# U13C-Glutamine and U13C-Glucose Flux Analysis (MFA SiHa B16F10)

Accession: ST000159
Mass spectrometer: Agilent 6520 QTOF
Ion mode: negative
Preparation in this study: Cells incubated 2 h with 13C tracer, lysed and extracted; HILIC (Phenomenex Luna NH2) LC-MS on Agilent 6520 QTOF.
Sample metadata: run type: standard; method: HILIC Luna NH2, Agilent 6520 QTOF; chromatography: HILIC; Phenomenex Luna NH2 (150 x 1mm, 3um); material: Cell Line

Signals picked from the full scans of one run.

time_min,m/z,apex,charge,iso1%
14.71,235.109,8.6e2,-,-
14.71,171.138,8.2e2,-,-
14.73,418.252,9.5e2,-,-
14.73,311.900,8.3e2,-,-
14.73,331.265,8.3e2,-,-
14.73,493.312,7.2e2,-,-
14.75,194.928,1.2e3,-,-
14.75,143.108,1.0e3,-,-
14.75,448.265,8.8e2,-,-
14.75,489.288,8.7e2,-,-
14.75,335.897,8.7e2,-,-
14.75,235.178,7.6e2,-,-
14.76,150.934,1.4e3,-,-
14.76,287.912,1.4e3,-,-
14.76,247.043,1.3e3,-,-
14.78,312.901,1.0e3,-,-
14.78,398.865,8.7e2,-,-
14.78,122.968,7.2e2,-,-
14.80,134.969,1.0e3,-,-
14.80,318.146,9.4e2,-,-
14.80,435.280,8.6e2,-,-
14.81,519.331,9.0e2,-,-
14.81,463.280,8.8e2,-,-
14.83,966.998,1.1e3,-,-
14.85,177.035,1.2e3,-,-
14.85,227.201,7.3e2,-,-
14.91,434.287,1.0e3,-,-
14.93,176.046,1.7e3,-,-
14.93,456.828,1.1e3,-,-
14.93,347.211,1.1e3,-,-
14.93,266.149,1.0e3,-,-
14.93,198.954,7.4e2,-,-
14.93,268.902,7.3e2,-,-
14.95,214.913,1.3e3,-,-
14.95,157.123,1.3e3,-,-
14.95,414.871,1.1e3,-,-
14.95,211.075,7.5e2,-,-
14.96,272.885,7.6e2,-,-
14.96,308.076,7.2e2,-,-
15.00,233.046,1.3e3,-,-
15.00,311.903,9.5e2,-,-
15.00,643.366,8.6e2,-,-
15.00,463.286,8.3e2,-,-
15.01,366.887,1.3e3,-,-
15.01,152.931,1.0e3,-,-
15.01,338.896,9.1e2,-,-
15.01,235.108,8.8e2,-,-
15.01,176.975,8.4e2,-,-
15.03,405.154,1.2e3,-,-
15.03,253.021,1.0e3,-,-
15.03,177.041,8.8e2,-,-
15.06,390.251,1.2e3,-,-
15.08,247.045,1.2e3,-,-
15.10,247.041,1.4e3,-,-
15.10,285.100,1.1e3,-,-
15.10,311.898,9.1e2,-,-
15.10,435.277,8.8e2,-,-
15.11,581.366,1.2e3,-,-
15.11,194.906,1.0e3,-,-
15.13,214.916,1.2e3,-,-
15.13,445.283,7.7e2,-,-
15.15,405.159,1.4e3,-,-
15.15,476.840,1.3e3,-,-
15.15,361.190,1.2e3,-,-
15.15,304.168,9.7e2,-,-
15.15,617.353,7.3e2,-,-
15.15,418.248,7.2e2,-,-
15.16,192.073,9.5e2,-,-
15.16,457.290,8.3e2,-,-
15.18,194.938,1.3e3,-,-
15.18,448.266,1.1e3,-,-
15.21,309.091,9.8e2,-,-
15.21,406.245,9.0e2,-,-
15.21,235.180,8.1e2,-,-
15.21,363.204,7.9e2,-,-
15.21,552.821,7.7e2,-,-
15.23,313.927,8.2e2,-,-
15.25,431.230,1.0e3,-,-
15.25,457.298,1.0e3,-,-
15.26,314.029,1.0e3,-,-
15.26,489.296,9.9e2,-,-
15.26,265.005,9.6e2,-,-
15.26,152.929,8.9e2,-,-
15.28,143.107,1.2e3,-,-
15.28,211.079,1.0e3,-,-
15.28,177.037,9.3e2,-,-
15.30,261.130,9.1e2,-,-
15.30,211.081,8.9e2,-,-
15.31,581.371,8.2e2,-,-
15.31,423.269,8.1e2,-,-
15.31,340.984,7.5e2,-,-
15.31,310.093,7.3e2,-,-
15.33,285.098,1.5e3,-,-
15.33,272.090,1.2e3,-,-
15.33,437.972,9.8e2,-,-
15.33,311.094,8.0e2,-,-
15.35,253.023,1.1e3,-,-
15.35,448.271,9.2e2,-,-
15.36,438.967,9.2e2,-,-
15.36,437.970,9.1e2,-,-
